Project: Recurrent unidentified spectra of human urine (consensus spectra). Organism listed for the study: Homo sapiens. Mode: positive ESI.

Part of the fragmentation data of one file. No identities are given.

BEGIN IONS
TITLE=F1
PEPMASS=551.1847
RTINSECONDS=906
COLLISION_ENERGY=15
551.1840 100
476.1519 45
298.0527 24
323.1606 23
375.1378 20
413.0757 11
223.0204 11
254.1389 11
255.0541 7
334.0538 6
237.0439 5
427.0922 5
375.1120 5
364.0641 4
289.0314 4
479.8398 4
130.0494 4
262.8253 4
452.3141 4
140.8193 4
335.1445 4
189.0187 4
504.9591 4
542.0649 4
495.9160 3
155.8384 3
204.8428 3
109.8458 3
432.1819 3
363.7392 3
292.1652 3
448.7454 3
350.8405 3
118.0266 3
235.7542 2
100.8846 2
END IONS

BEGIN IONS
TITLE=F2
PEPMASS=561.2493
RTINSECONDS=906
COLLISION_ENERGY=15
561.2494 100
92.8740 4
169.0596 4
505.0682 4
78.8868 4
484.3002 4
466.7736 4
148.9025 3
202.7836 3
END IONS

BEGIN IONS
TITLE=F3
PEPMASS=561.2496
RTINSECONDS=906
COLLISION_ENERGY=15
561.2491 100
178.2243 6
113.8524 2
535.6556 2
507.6040 2
189.1254 2
101.9262 2
200.2264 2
131.9831 2
147.9219 2
427.3007 1
END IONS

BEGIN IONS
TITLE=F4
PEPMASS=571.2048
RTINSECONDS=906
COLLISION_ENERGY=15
571.2048 100
178.2283 3
153.8920 2
490.7844 2
330.7359 2
530.7122 2
165.1912 2
95.9673 2
379.1779 1
527.5745 1
117.8812 1
552.5399 1
END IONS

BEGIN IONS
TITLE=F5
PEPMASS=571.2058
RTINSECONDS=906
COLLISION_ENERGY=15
571.2050 100
483.1463 3
358.2524 2
500.7033 2
402.7949 2
216.0588 2
524.6980 2
86.0950 2
155.8556 2
358.8442 2
289.3342 2
505.2974 2
367.7578 1
END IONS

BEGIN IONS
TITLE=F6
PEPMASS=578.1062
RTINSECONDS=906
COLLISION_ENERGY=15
578.1058 100
402.0739 12
410.0933 2
356.0696 2
213.2130 2
263.1543 2
166.0086 2
491.6727 1
489.6940 1
357.3000 1
311.6875 1
459.8372 1
516.5566 1
221.7834 1
65.8888 1
END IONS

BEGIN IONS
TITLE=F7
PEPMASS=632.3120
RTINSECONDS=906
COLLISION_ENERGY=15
632.3112 100
511.2940 18
305.1861 10
496.4068 4
555.0021 4
260.9009 4
304.2129 4
339.0048 4
196.1165 4
326.1517 4
317.0998 4
160.1217 4
128.0976 4
128.1266 3
END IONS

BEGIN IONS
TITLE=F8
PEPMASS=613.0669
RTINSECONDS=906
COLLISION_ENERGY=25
339.0679 100
437.0351 65
455.0470 11
357.0780 10
178.2252 5
339.0918 4
510.6765 3
554.2644 3
348.1388 3
448.2234 3
453.9332 3
336.3924 3
437.1448 3
369.3627 3
163.9941 3
285.7458 3
307.3121 3
300.3372 3
167.8247 3
100.9557 2
END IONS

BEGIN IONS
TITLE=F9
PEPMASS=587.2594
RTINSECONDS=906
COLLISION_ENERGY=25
541.2538 100
382.0631 29
277.0959 23
233.0700 14
321.1225 11
497.2286 8
347.1383 7
365.1504 6
451.8746 5
80.9174 5
409.1758 4
355.3824 4
376.1927 4
146.9243 4
116.0049 4
273.0369 4
127.8956 4
144.9671 4
116.9543 3
428.2088 3
290.9347 2
195.9223 2
END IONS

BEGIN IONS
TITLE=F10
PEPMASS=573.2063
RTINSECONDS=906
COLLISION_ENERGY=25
573.2061 100
295.0689 3
339.0945 3
499.0377 3
89.0597 3
365.2777 3
517.8484 3
340.1560 3
57.0308 3
184.9036 2
288.8618 2
397.4320 2
107.0153 2
386.8253 2
425.3066 1
71.9074 1
125.8816 1
END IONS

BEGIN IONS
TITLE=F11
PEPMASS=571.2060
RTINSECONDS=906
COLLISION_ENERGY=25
571.2051 100
513.1989 6
483.1489 4
381.1230 3
469.1730 3
395.0957 2
398.1091 2
59.0679 2
125.9471 2
326.3526 2
351.0683 2
223.2485 2
188.9617 2
248.0331 2
257.0372 2
293.0690 2
249.0406 2
249.9105 2
256.1603 1
141.1814 1
102.9555 1
90.8912 1
86.0942 1
END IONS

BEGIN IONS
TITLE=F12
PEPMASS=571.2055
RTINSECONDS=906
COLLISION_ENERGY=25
571.2048 100
513.1998 8
178.2268 7
483.1478 4
469.1706 3
555.4582 3
239.9621 3
380.1151 3
300.3469 3
75.8859 2
397.8188 2
180.0292 2
409.8418 2
539.1564 2
137.1626 2
51.8974 2
231.2633 1
END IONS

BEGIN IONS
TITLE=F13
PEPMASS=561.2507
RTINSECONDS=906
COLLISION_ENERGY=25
561.2491 100
247.2779 3
372.7261 3
128.8315 3
114.9066 3
347.7874 3
327.8519 3
394.7772 3
504.4744 3
83.0757 2
200.0394 2
118.8783 2
273.3089 2
118.8504 2
END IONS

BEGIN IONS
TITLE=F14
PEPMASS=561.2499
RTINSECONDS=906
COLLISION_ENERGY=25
561.2495 100
56.9349 5
306.3013 5
457.1283 5
338.7767 4
157.0902 4
534.5895 4
128.9386 4
546.7239 4
192.8528 4
400.8046 4
146.0779 3
END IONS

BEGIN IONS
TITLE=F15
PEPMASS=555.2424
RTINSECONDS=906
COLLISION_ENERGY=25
555.2411 100
178.2279 5
397.1078 4
405.2767 3
339.9032 3
265.9257 3
284.9912 3
170.9927 3
51.9522 3
240.2719 3
262.3150 3
295.2361 3
152.9793 3
259.0422 2
145.9954 2
END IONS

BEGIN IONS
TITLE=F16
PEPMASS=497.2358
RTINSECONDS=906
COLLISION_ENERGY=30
497.2358 100
321.1667 1
END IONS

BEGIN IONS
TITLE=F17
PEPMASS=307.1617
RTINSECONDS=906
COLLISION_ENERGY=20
307.1627 100
183.1211 7
184.1232 6
185.1257 5
182.1176 3
243.0541 2
232.0061 1
261.8795 1
261.0643 1
247.0634 1
END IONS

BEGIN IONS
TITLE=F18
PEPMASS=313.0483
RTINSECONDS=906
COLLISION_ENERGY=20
253.0155 100
271.0265 27
248.8998 13
91.0540 10
308.8993 10
149.0230 9
235.0044 7
230.8899 5
209.0255 4
227.0365 4
199.0046 4
126.0911 4
82.0930 4
246.9001 3
247.8837 3
294.0423 3
78.9375 3
266.9105 3
290.0717 3
161.9700 3
233.0800 3
110.1318 3
279.7530 3
256.1753 3
121.9135 2
END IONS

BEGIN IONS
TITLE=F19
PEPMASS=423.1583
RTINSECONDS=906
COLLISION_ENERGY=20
322.0750 100
276.0692 65
247.0950 42
423.1614 42
247.1082 41
227.0375 24
304.0638 21
277.0543 17
247.1300 17
294.0800 16
265.0750 15
335.0441 11
193.0321 9
265.0390 7
283.0489 7
307.0492 7
334.1112 6
307.0852 6
109.0289 6
363.0404 6
247.0629 5
211.1331 5
230.1473 5
209.0270 5
193.1228 5
251.8982 4
319.0858 4
206.0908 4
200.8595 4
112.8916 4
410.2963 4
382.2304 4
135.9307 4
224.9672 4
55.0663 2
64.0514 2
END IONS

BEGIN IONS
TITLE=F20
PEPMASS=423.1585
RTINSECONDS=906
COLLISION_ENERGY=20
322.0742 100
276.0689 67
247.0950 39
423.1609 38
247.1079 36
247.1309 23
294.0791 21
227.0368 19
277.0533 19
304.0638 13
265.0749 11
193.0320 10
88.0394 9
194.1261 9
247.0608 8
265.0379 8
283.0484 7
335.0443 7
209.0263 6
235.0421 6
212.1354 6
307.0491 6
229.1442 6
307.0875 6
247.0409 5
283.7463 5
335.0777 5
109.0286 5
193.1232 5
397.8406 5
301.0790 5
203.0702 5
280.6917 4
186.8583 4
251.8987 4
137.9618 4
END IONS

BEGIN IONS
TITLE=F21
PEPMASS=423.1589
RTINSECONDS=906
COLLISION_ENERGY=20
322.0746 100
276.0691 66
247.1079 50
423.1606 48
247.0948 39
227.0367 23
277.0528 23
304.0636 21
247.1308 20
265.0748 19
294.0800 18
193.0320 14
209.0265 13
307.0502 10
265.0382 9
212.1362 9
283.0485 8
88.0393 8
307.0852 8
335.0443 8
229.1435 6
169.1232 6
251.8991 6
247.1446 6
233.0268 6
363.0763 5
229.0854 5
93.8981 5
232.2270 5
235.2023 5
278.1262 4
289.0727 4
158.1772 4
67.9874 4
104.1176 3
117.9982 3
END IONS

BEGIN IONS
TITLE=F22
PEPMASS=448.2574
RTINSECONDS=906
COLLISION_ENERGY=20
448.2549 100
219.1747 8
227.1278 7
403.1271 5
85.1011 5
201.1636 4
206.9508 4
227.8905 3
191.8678 3
127.0537 3
55.0423 3
267.2720 2
87.9194 2
121.9530 2
END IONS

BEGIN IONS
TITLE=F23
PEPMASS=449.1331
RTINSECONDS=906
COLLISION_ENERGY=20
421.1384 100
449.1336 31
361.1175 17
444.1534 10
263.1164 7
333.1220 7
315.1116 6
287.1252 6
403.1292 6
343.1060 4
291.1120 4
273.1088 4
341.1270 3
384.1339 3
305.1265 3
280.8452 2
END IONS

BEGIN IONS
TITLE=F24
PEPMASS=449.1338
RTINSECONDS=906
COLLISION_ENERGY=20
421.1387 100
449.1339 38
403.1272 16
361.1178 12
315.1124 9
343.1067 9
273.1101 7
341.1280 6
287.1172 6
263.1166 6
333.1220 5
291.1121 4
305.1273 4
273.0751 3
317.1272 3
141.8354 3
73.0651 2
224.2168 2
417.3407 2
187.8481 2
297.7976 2
363.9472 2
END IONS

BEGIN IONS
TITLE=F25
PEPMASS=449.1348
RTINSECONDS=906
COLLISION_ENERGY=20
421.1392 100
403.1281 59
449.1350 44
343.1091 27
315.1118 13
178.2271 13
263.1175 10
361.1176 9
287.1261 8
299.1177 7
245.1071 7
273.1089 6
341.3683 5
326.9681 5
101.8912 5
333.1221 5
152.0713 4
212.8475 4
108.8815 4
110.8973 3
END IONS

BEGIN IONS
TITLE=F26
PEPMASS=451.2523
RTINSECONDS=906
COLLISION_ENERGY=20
451.2516 100
275.1248 12
275.1408 9
275.1615 7
275.0903 7
257.1283 2
393.2096 2
296.7390 1
422.9533 1
358.2885 1
249.8848 1
157.0468 1
389.6842 1
208.8876 1
427.9784 1
442.2237 1
355.9229 1
320.2946 1
315.0044 1
366.9091 1
END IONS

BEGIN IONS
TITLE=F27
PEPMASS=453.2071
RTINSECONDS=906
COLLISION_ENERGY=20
453.2084 100
277.1775 63
277.1408 25
277.1069 18
217.0319 5
258.0070 5
277.1243 4
253.8246 4
199.0217 4
399.4850 4
411.8437 4
226.9083 4
288.0860 4
261.8768 4
210.2347 4
395.8658 3
295.1665 2
175.8585 2
END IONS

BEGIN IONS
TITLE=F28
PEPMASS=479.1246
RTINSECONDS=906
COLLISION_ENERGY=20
363.1120 100
321.1015 93
419.1013 52
339.1123 46
437.1125 22
178.2267 22
479.1237 20
391.1079 19
303.0928 16
381.1226 15
261.0789 9
395.1026 8
336.7240 6
377.0911 6
274.2059 6
92.0518 5
246.0458 5
327.8189 5
295.7494 5
359.6702 5
76.0159 5
63.0528 3
102.1388 3
81.9044 3
END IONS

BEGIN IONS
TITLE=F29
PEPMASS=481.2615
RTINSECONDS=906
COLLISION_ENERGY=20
481.2619 100
245.1654 5
305.1851 3
305.1578 2
463.2066 2
336.0737 2
305.1364 2
378.0857 2
421.0975 1
304.1735 1
318.0642 1
287.1749 1
210.1188 1
397.0571 1
END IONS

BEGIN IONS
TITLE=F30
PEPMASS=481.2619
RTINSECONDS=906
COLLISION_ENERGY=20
481.2620 100
306.1702 14
245.1648 4
305.1855 4
177.0452 2
263.0782 1
167.0755 1
401.0663 1
58.9334 1
398.0493 1
117.9407 1
214.1280 1
372.9951 1
376.9801 1
433.0179 1
126.9427 1
451.1204 1
85.9535 1
433.3051 1
294.3559 1
167.0651 1
END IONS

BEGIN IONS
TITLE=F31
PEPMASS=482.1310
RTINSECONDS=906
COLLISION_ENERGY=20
422.0985 100
264.0768 62
306.1696 37
306.0853 30
318.0880 13
282.0870 12
404.0891 12
423.0993 11
306.1339 9
306.2065 9
360.1008 8
178.2266 8
362.0789 8
320.0648 8
346.0823 8
114.0662 6
342.0869 5
211.1303 5
246.0680 5
203.0700 5
376.0918 5
334.0842 5
471.5283 4
328.8684 4
421.1030 4
306.0234 4
470.2990 4
452.2977 4
408.3589 4
413.0171 4
333.9810 4
205.0111 4
300.1910 4
463.3148 4
286.9104 3
144.0103 2
END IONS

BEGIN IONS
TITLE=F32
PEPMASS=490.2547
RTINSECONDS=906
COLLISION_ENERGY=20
490.2552 100
314.1005 7
178.2249 7
114.0663 3
314.1392 3
159.8963 3
444.0801 3
54.8914 3
81.9658 3
218.0139 3
84.9979 2
89.8772 2
79.9174 2
441.8981 2
298.2990 2
328.0748 2
117.1284 2
119.8984 2
99.9584 1
END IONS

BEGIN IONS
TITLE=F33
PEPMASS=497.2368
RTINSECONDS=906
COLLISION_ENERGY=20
497.2367 100
321.0271 5
321.1813 4
339.0383 3
73.9884 3
148.1183 2
437.7479 2
394.7094 2
209.8089 2
79.9318 2
475.0974 2
126.1637 1
END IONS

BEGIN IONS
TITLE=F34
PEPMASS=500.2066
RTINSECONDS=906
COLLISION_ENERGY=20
324.1705 100
500.2036 34
178.2142 8
240.8044 4
294.9916 4
435.2117 4
176.1958 3
138.8936 3
180.9550 2
END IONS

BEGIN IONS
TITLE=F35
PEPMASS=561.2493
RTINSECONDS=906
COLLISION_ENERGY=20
561.2497 100
534.8160 5
284.0919 5
146.9774 5
394.9401 5
174.0633 5
386.2004 5
262.7090 5
317.6819 5
537.0384 4
128.8309 4
111.0452 4
382.3075 4
END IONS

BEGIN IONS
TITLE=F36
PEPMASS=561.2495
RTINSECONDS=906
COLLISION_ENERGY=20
561.2494 100
235.1224 4
182.8314 4
246.7232 4
163.8053 4
118.9951 4
194.8046 4
316.2951 4
145.9476 4
535.5822 4
233.8446 3
299.9012 3
335.0002 3
74.0478 2
156.1178 2
END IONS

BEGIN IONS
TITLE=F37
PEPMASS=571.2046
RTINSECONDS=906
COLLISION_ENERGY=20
571.2046 100
483.1461 4
326.7099 2
148.0793 2
223.2159 2
53.9328 2
83.9255 2
80.9550 2
197.0867 2
408.2208 2
70.9324 2
54.9851 1
88.9625 1
85.0939 1
202.1458 1
END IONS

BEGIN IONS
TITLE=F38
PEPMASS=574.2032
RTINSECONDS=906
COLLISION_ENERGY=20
574.2050 100
266.1071 33
354.9242 5
478.8868 5
324.3283 4
502.5883 4
401.8264 4
200.0543 4
477.2879 4
423.4927 4
330.1487 3
163.0710 2
END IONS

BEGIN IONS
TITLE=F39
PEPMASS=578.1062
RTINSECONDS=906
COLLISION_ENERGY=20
578.1060 100
402.0734 60
268.0249 4
222.0736 3
178.2280 3
255.1698 2
567.4539 2
423.8398 2
463.8436 2
514.1439 2
105.9377 1
END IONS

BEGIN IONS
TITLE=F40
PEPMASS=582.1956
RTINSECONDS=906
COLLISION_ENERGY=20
406.1640 100
582.1965 35
149.0073 3
79.1119 3
392.3572 3
338.0836 3
556.9863 3
134.8288 3
127.0472 2
356.3317 2
356.3099 2
207.2343 2
528.3326 2
END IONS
